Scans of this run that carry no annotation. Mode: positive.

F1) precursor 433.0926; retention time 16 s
strong (>30%): 365.1063
medium (5-30%): 80.9485 135.0021 177.0150 203.0545 267.0497 277.0026 279.0416 366.1080
weak (<5%): 97.0296

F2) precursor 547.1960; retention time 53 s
strong (>30%): 337.1050
medium (5-30%): 233.0783 338.1075 365.1363
weak (<5%): 149.0578 234.0809

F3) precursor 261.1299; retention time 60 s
strong (>30%): 171.0863 180.0911 217.0746 261.1306
medium (5-30%): 107.0847 118.0467 125.0963 127.0512 143.1061 144.0626 144.9953 173.0500 199.0651 235.0885
weak (<5%): 127.0090 135.0587 147.0323 159.0333 162.0835 172.0852 181.0523 191.0609

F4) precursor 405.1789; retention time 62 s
strong (>30%): 217.0760 245.0706 263.0805
medium (5-30%): 105.0340 149.0596 163.0768 181.0531 199.0647 218.0767 227.0617 233.0800 235.0842 264.0813
weak (<5%): 212.9809 215.0213 246.0705 261.0690

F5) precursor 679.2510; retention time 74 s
strong (>30%): 337.1044 365.1362
medium (5-30%): 338.1077 366.1396
weak (<5%): 367.1418

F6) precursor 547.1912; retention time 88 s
strong (>30%): 337.1045
medium (5-30%): 233.0779 338.1079
weak (<5%): 334.0982

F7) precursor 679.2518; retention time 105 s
strong (>30%): 337.1043 365.1353
medium (5-30%): 338.1067 366.1387
weak (<5%): 365.0693 367.1400

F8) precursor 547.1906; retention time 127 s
strong (>30%): 337.1039
medium (5-30%): 233.0776 338.1086
weak (<5%): 234.0805 303.0833 339.1101

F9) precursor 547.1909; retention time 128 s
strong (>30%): 337.1039
medium (5-30%): 233.0787 338.1068
weak (<5%): 339.1104

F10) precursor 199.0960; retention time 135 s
strong (>30%): 151.0407
medium (5-30%): 95.0496 108.0212 111.0769 135.0802 141.0552 152.0430
weak (<5%): 105.0460

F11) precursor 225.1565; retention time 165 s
strong (>30%): 179.1540 207.1489
medium (5-30%): 95.0601 96.0681 105.0340 109.0747 208.1524 225.1586
weak (<5%): 83.0600 105.0699 110.0850 123.0907 147.0439 149.0634 180.1614

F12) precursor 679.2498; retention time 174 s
strong (>30%): 337.1039 365.1350
medium (5-30%): 338.1055 366.1379
weak (<5%): 367.1434

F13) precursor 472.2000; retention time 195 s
strong (>30%): 454.1906 472.2008
medium (5-30%): 158.0826 171.0913 211.1321 229.0746 233.0761 247.0881 249.1117 257.0655 261.1097 262.1125 263.1049 267.1552 275.0801 279.1342 307.1174 426.2013 455.1968 456.1831 469.2443

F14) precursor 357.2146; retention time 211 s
strong (>30%): 105.0336 143.0932 163.0753 202.1063 216.1222 355.2040
medium (5-30%): 95.0836 99.0436 107.0839 115.0375 123.1164 125.0967 137.0578 145.0498 149.0608 159.0650 181.0827 207.0542 245.0713 337.1678 355.1680 355.2816

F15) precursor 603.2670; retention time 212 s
strong (>30%): 263.0797 415.1630
medium (5-30%): 227.0585 245.0692 264.0828 416.1667 433.1733
weak (<5%): 246.0723 281.0897 417.1675

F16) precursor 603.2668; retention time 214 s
strong (>30%): 245.0688 263.0797 415.1623
medium (5-30%): 227.0572 264.0804 265.1410 281.0887 291.1201 307.1532 337.1049 365.1337 416.1664 433.1737
weak (<5%): 181.0486 207.0641 246.0736 247.0659 263.1234 265.0848 321.1653 366.1394 417.1666

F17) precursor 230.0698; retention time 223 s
strong (>30%): 105.0335 149.0596 197.0121 215.0224
medium (5-30%): 77.0389 95.0486 106.0370 150.0629 160.9909 179.0015
weak (<5%): 117.0012 163.0275 181.0378 198.0147 216.0262

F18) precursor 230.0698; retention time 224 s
strong (>30%): 105.0334 149.0593 197.0119 215.0223
medium (5-30%): 77.0381 95.0487 106.0365 150.0627 160.9907 179.0014
weak (<5%): 56.9669 100.9898 119.0017 145.0168 163.0276 181.0376 198.0151 216.0257

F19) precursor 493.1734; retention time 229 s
strong (>30%): 301.0954 319.1049
medium (5-30%): 151.0392 215.0224 233.0772 251.1598 267.0533 279.1361 281.1374 281.1685 283.0860 283.1516 284.0872 285.0627 297.1477 302.0980 303.0291 320.1089
weak (<5%): 181.0493 263.0790 491.2302 493.1766

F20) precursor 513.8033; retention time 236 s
strong (>30%): 89.0587 133.0848 177.1120 211.1694 305.1321
medium (5-30%): 109.1004 124.0823 131.0679 135.1153 144.0764 146.0939 149.0595 166.0909 175.1490 193.1603 221.1368 233.0741 267.1544 303.1212 303.1593 419.2302 511.2797

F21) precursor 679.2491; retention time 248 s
strong (>30%): 337.1037 365.1355
medium (5-30%): 338.1078 366.1385
weak (<5%): 335.1847 363.1754 365.1924 367.1434 367.2081 631.2096

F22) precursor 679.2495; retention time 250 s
strong (>30%): 337.1043 365.1354
medium (5-30%): 338.1076 365.1936 366.1396
weak (<5%): 363.1749 367.1418 391.0848

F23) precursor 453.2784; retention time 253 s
strong (>30%): 451.2285 451.2646 453.2827
medium (5-30%): 105.0328 140.0694 149.0587 165.0906 197.0127 247.0865 335.1468 335.1859 393.2285 433.2263 433.2551 435.2690 450.2545 450.2855
weak (<5%): 141.0925 181.0492 233.0784 407.2354 450.2093

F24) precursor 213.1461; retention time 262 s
strong (>30%): 105.0335 149.0591
medium (5-30%): 77.0389 95.0499 106.0370 150.0628
weak (<5%): 95.0847 109.0637 133.0983 166.1229

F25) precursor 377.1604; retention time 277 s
strong (>30%): 197.0121 215.0216 258.1013 295.0842
medium (5-30%): 105.0328 145.0695 160.9910 179.0015 191.0588 197.0827 206.0878 209.0681 216.0243 277.0734 296.0881 313.0948
weak (<5%): 173.0480 198.0148 233.0318 255.0535 259.1030 314.0984

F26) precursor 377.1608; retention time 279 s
strong (>30%): 197.0109 215.0217 258.1010 295.0844 313.0948
medium (5-30%): 105.0331 145.0690 149.0594 160.9924 179.0008 191.0589 197.0823 206.0874 209.0666 216.0258 255.0543 277.0741 296.0869 314.0984
weak (<5%): 163.0752 173.0470 259.1052

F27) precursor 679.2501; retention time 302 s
strong (>30%): 337.1037 365.1349
medium (5-30%): 338.1089 351.2132 353.2275 366.1377 387.2035
weak (<5%): 229.0742 247.0829 285.1006 365.1895 365.2247 367.1372 367.2131 385.1875 677.3861

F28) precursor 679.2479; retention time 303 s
strong (>30%): 337.1032 365.1349
medium (5-30%): 338.1047 351.2159 353.2278 366.1378 387.2036
weak (<5%): 367.1405 367.1797 367.2097 369.1915 385.1898

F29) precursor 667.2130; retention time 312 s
strong (>30%): 337.1025 353.0994 353.2296
medium (5-30%): 133.0854 137.0627 189.1165 338.1064 349.2038 351.1807 351.2145 353.1972 354.1011 354.2365 365.1336 367.1729 369.1779 371.1798 407.2486 622.0271 665.3201 665.3766
weak (<5%): 165.0884

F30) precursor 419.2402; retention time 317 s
strong (>30%): 419.2397
medium (5-30%): 105.0324 125.0942 149.0959 417.2543
weak (<5%): 171.1168 180.9904 215.0220 319.1502 361.2396

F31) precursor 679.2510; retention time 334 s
strong (>30%): 337.1039 365.1346
medium (5-30%): 338.1071 366.1395 385.1884
weak (<5%): 367.1422 677.4037 677.4329

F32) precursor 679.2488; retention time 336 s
strong (>30%): 337.1035 365.1355
medium (5-30%): 338.1085 366.1390
weak (<5%): 335.2196 367.1472 367.2008 369.1951 385.1889 677.3881

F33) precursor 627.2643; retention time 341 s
strong (>30%): 624.0295 624.3007
medium (5-30%): 133.0863 149.0589 209.0769 227.1288 337.1044 369.1897 407.0544 435.1993 453.1743 542.0118 560.0175 623.0195 623.3005 623.9637 624.3661 625.0309 625.2561 625.3130 625.3575 627.2625

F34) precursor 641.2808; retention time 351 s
strong (>30%): 227.1271 335.2173 453.1779 471.1891 641.2828
medium (5-30%): 149.0600 245.0691 263.0862 277.2148 295.2274 296.2268 301.0938 331.1918 333.1625 333.2003 336.2218 337.1011 369.1978 415.1608 454.1794 472.1970 639.3442

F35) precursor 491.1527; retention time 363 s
strong (>30%): 105.0332 149.0595 334.0959
medium (5-30%): 150.0626 197.0120 215.0222 267.0537 285.0642 335.0984 371.0797 389.0897 475.1054 476.1092
weak (<5%): 106.0365 179.0013 273.0773 336.0930 345.0647 372.0830 390.0937

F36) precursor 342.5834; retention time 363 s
strong (>30%): 105.0332 149.0594
medium (5-30%): 95.0485 106.0367 150.0627 150.9839 163.0754 168.9950 195.0098 212.9844 230.9952 238.9995 283.0256
weak (<5%): 77.0389 176.9991 194.9749 220.9892 240.0023 257.0109 265.0128 284.0288

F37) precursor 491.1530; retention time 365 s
strong (>30%): 105.0331 149.0596 334.0958
medium (5-30%): 150.0624 197.0120 215.0229 267.0529 285.0638 335.0989 371.0800 389.0900 475.1058 476.1082
weak (<5%): 106.0369 179.0014 336.0940 345.0622 372.0828 390.0912 477.1096

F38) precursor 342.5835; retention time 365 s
strong (>30%): 105.0333 149.0594 163.0756
medium (5-30%): 106.0367 150.9847 168.9944 195.0092 212.9850 238.9996 283.0258
weak (<5%): 77.0383 95.0486 148.9891 150.0622 164.0785 177.0007 215.0205 220.9875 230.9953 265.0113 284.0294

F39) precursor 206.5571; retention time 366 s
strong (>30%): 105.0340 179.0006 197.0113
medium (5-30%): 77.0396 95.0495 106.0367 150.9836 160.9931 168.9960

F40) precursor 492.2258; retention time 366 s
strong (>30%): 105.0330 149.0593 334.0960
medium (5-30%): 150.0621 215.0227 267.0542 285.0630 335.0989 371.0800 389.0883 475.1045 476.1081
weak (<5%): 106.0355 179.0003 197.0114 273.0772 326.1628 335.1704 336.0929 345.0622 372.0819 373.2260

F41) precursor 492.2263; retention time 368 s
strong (>30%): 105.0330 149.0591 334.0963
medium (5-30%): 106.0367 150.0637 197.0119 215.0222 285.0633 335.0977 371.0792 389.0888 475.1059 476.1082
weak (<5%): 178.9999 267.0552 336.0946 390.0948

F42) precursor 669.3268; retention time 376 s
strong (>30%): 233.0696 337.1035 371.2087 373.2255 391.2372 511.1609
medium (5-30%): 215.0576 247.0834 338.1047 353.0845 353.1959 355.2121 369.1954 370.1956 372.2119 374.2299 389.2184 512.1645 525.1770 667.3184 667.4426 669.3348

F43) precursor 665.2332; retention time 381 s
strong (>30%): 337.1037 351.1196
medium (5-30%): 338.1073 352.1230
weak (<5%): 353.1253

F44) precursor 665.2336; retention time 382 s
strong (>30%): 337.1038 351.1196
medium (5-30%): 338.1073 352.1223
weak (<5%): 353.1266 371.2095

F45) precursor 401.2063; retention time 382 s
strong (>30%): 149.0581 345.1407 401.2039
medium (5-30%): 105.0334 150.0655 163.0762 179.0036 197.0109 215.0177 267.0536 271.0709 285.0595 289.0786 311.1883 399.3105

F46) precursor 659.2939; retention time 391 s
strong (>30%): 337.1043 345.1793 347.1595
medium (5-30%): 289.1145 291.0960 338.1056 346.1840 348.1633 365.1372
weak (<5%): 133.0868 149.0590 235.0349 318.2151 345.1150 347.0894 349.1585 357.1490 367.1655 429.2550 657.3264 657.3932

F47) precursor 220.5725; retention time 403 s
strong (>30%): 105.0350 150.9835 179.0013 197.0119 215.0229
medium (5-30%): 77.0391 95.0488 106.0474 153.9915 160.9913 166.9962 168.9941 169.9968 198.0175 209.0213 212.9863 216.0278
weak (<5%): 81.0342 180.0057

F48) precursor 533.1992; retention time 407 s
strong (>30%): 105.0332 163.0754 362.1276 399.1111 503.1370
medium (5-30%): 106.0365 149.0595 164.0786 197.0118 215.0224 301.1092 319.0484 363.1299 381.1004 400.1136 504.1402 505.1411 521.1470 522.1503
weak (<5%): 179.0018 240.0907 249.0969

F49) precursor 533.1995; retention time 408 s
strong (>30%): 105.0331 163.0750 301.1090 362.1270 399.1103 503.1360 521.1466
medium (5-30%): 106.0363 149.0595 164.0780 197.0120 215.0219 261.0767 319.0474 363.1295 381.1006 400.1138 504.1397 505.1416 522.1499
weak (<5%): 179.0010 249.0958

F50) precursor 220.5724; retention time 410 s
strong (>30%): 105.0334 150.9838 179.0010 197.0115 215.0221
medium (5-30%): 77.0396 95.0498 106.0363 160.9917 168.9939 216.0255
weak (<5%): 108.9727 116.9995 126.9828 131.9709 132.9718 148.9915 151.9869 170.0008 198.0089 209.0250 212.9838

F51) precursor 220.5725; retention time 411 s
strong (>30%): 105.0343 150.9840 179.0011 197.0116 215.0223
medium (5-30%): 77.0376 95.0487 106.0368 160.9917 168.9947 187.0056
weak (<5%): 112.9897 116.9997 151.9878 163.0764 168.0048 198.0130 212.9804 216.0264

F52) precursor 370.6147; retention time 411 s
strong (>30%): 105.0328 163.0751
medium (5-30%): 106.0373 164.0794 253.0161
weak (<5%): 95.0494 95.0850 209.0174 368.1463

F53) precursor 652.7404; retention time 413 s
strong (>30%): 337.1071 353.1787 649.4525
medium (5-30%): 89.0597 121.0651 133.0862 144.0779 147.0827 163.0761 166.0900 177.1139 188.1046 247.2065 291.2352 335.1686 337.2071 338.1103 354.1827 407.2085 451.2308 495.2571 650.4567

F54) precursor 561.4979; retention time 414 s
strong (>30%): 133.0886 561.4994
medium (5-30%): 89.0615 95.0881 102.0698 109.1031 121.0668 124.0835 147.0838 177.1171 247.2106 291.2378 293.2527 307.2704 321.2848 405.3800 407.2144 419.3968 449.3714 451.2402 495.2655 543.4879

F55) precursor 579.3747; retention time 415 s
strong (>30%): 89.0614 121.0670 133.0885 177.1158 247.2109 407.2115 451.2399 495.2668
medium (5-30%): 73.0308 85.1035 87.0460 102.0702 124.0833 144.0795 146.0970 147.0831 165.0942 166.0942 221.1433 291.2389 363.1819 577.3882

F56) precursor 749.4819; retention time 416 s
strong (>30%): 749.4715
medium (5-30%): 89.0622 133.0899 177.1178 247.2134 291.2412 746.4625 746.9679
weak (<5%): 102.0706 121.0682 124.0846 144.0821 146.0984 147.0848 155.1042 165.0964 166.0956 188.1087 221.1445 407.2162 451.2426 747.4717

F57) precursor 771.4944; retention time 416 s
strong (>30%): 771.4860
medium (5-30%): 89.0623 133.0901 177.1181 247.2137 291.2414 768.4778 768.9850 769.4972
weak (<5%): 102.0705 121.0680 124.0845 144.0819 146.0986 165.0956 166.0962 188.1088 221.1456 292.2458 407.2159 451.2435 495.2694

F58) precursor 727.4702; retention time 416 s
strong (>30%): 89.0623 121.0680 133.0900 177.1176 247.2137 291.2411 724.4468 724.9526
medium (5-30%): 102.0701 124.0849 144.0814 146.0983 147.0849 155.1043 165.0960 166.0954 188.1099 221.1446 292.2435 407.2159 451.2439 725.4559

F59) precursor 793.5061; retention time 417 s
strong (>30%): 793.4999
medium (5-30%): 89.0619 133.0899 177.1181 247.2137 291.2411 790.4895 790.9993 791.5070
weak (<5%): 121.0683 124.0840 144.0819 147.0853 149.1008 165.0964 166.0960 188.1090 221.1455 248.2183 407.2166 451.2439 495.2694

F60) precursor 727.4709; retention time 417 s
strong (>30%): 727.4628
medium (5-30%): 89.0631 133.0906 177.1190 247.2143 291.2423 724.4542 724.9557
weak (<5%): 102.0712 121.0686 124.0852 144.0826 147.0858 155.1052 165.0974 166.0971 188.1114 221.1461 407.2208 451.2458 495.2752 725.4627

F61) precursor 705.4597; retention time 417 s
strong (>30%): 89.0629 133.0910 177.1190 247.2150 291.2425 365.1487 702.4402 702.9429
medium (5-30%): 102.0721 121.0688 124.0852 144.0824 147.0850 155.1054 165.0971 166.0970 248.2185 366.1527 407.2178 451.2459 495.2749 703.4448

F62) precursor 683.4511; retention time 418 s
strong (>30%): 89.0628 121.0692 133.0908 177.1187 247.2151 291.2427 680.4254 680.9288 681.4289
medium (5-30%): 102.0713 124.0853 144.0828 146.0994 147.0859 165.0965 166.0969 221.1476 365.1483 366.1531 407.2184 451.2466 495.2757

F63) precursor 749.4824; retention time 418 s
strong (>30%): 749.4768
medium (5-30%): 89.0633 133.0909 177.1189 247.2150 291.2430 746.4686 746.9726
weak (<5%): 121.0692 124.0858 144.0825 147.0862 155.1057 165.0984 166.0974 188.1115 221.1466 248.2184 407.2199 451.2470 495.2747 747.4813

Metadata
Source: Homo sapiens
Instrument: maXis
Preparation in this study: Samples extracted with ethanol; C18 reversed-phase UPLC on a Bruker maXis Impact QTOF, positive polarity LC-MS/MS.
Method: C18 RP-UPLC maXis Impact positive mode
Material: oral cavity swab
Clinical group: healthy late preterm infant
